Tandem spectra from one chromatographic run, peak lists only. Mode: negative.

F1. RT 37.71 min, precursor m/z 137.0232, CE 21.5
* 137.0233 -> 1000
* 93.0332 -> 769
* 93.0442 -> 686

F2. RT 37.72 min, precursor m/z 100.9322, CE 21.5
* 100.9321 -> 1000
* 100.9245 -> 532
* 100.9445 -> 518
* 99.9243 -> 334

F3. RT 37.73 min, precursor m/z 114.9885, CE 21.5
* 68.9943 -> 1000
* 99.9243 -> 900
* 97.9298 -> 258
* 114.9882 -> 143
* 82.9425 -> 66

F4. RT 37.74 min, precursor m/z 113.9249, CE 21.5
* 68.9942 -> 1000
* 69.9976 -> 795
* 113.9249 -> 342
* 59.0485 -> 44
* 97.9298 -> 36
* 97.1139 -> 19
* 109.9451 -> 17

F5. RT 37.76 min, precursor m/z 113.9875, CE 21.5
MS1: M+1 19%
* 68.9942 -> 1000
* 69.9976 -> 867
* 69.8920 -> 232
* 113.9875 -> 172
* 97.9297 -> 57
* 59.0488 -> 51
* 57.0330 -> 30

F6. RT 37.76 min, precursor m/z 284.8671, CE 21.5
* 252.8770 -> 1000
* 112.9842 -> 161
* 158.8898 -> 108
* 284.8663 -> 44
* 198.1301 -> 17

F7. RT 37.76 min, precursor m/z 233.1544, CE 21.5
* 233.1544 -> 1000
* 201.9402 -> 356
* 200.9393 -> 339
* 138.9988 -> 193
* 159.8928 -> 96
* 157.8838 -> 96
* 70.9266 -> 85
* 158.8919 -> 73
* 112.9840 -> 54
* 158.8829 -> 32
* 188.9418 -> 29
* 83.0483 -> 22
* 213.0616 -> 17
* 137.0031 -> 16
* 78.9835 -> 15

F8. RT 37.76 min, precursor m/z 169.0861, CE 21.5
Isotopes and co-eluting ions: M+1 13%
* 125.0959 -> 1000
* 169.0860 -> 285
* 125.0597 -> 75
* 71.0486 -> 60
* 113.1212 -> 41
* 74.0309 -> 37

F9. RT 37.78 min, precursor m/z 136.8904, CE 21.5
* 136.8905 -> 1000
* 69.8790 -> 153
* 69.8834 -> 133
* 93.0331 -> 97
* 93.0443 -> 58
* 54.9347 -> 23

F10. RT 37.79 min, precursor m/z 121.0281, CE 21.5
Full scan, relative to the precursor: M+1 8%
* 121.0282 -> 1000
* 69.9155 -> 323
* 69.9113 -> 68

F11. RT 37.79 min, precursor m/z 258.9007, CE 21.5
* 200.8582 -> 1000
* 164.8882 -> 348
* 99.9244 -> 73
* 124.9962 -> 36
* 121.9174 -> 33
* 86.9789 -> 33

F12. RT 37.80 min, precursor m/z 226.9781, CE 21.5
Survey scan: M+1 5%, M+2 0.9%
* 112.9842 -> 1000
* 68.9942 -> 67

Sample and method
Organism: Solanum lycopersicum
MS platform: Thermo Q Exactive Plus Orbitrap
Preparation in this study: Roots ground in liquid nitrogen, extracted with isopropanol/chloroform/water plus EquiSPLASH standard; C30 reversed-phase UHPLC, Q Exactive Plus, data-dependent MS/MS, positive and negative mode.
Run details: method: C30 reversed phase, negative mode; material: roots; treatment: hypoxia (48 h waterlogging); extract: isopropanol/chloroform/methanol lipid extraction; strain: Moneymaker
Dataset: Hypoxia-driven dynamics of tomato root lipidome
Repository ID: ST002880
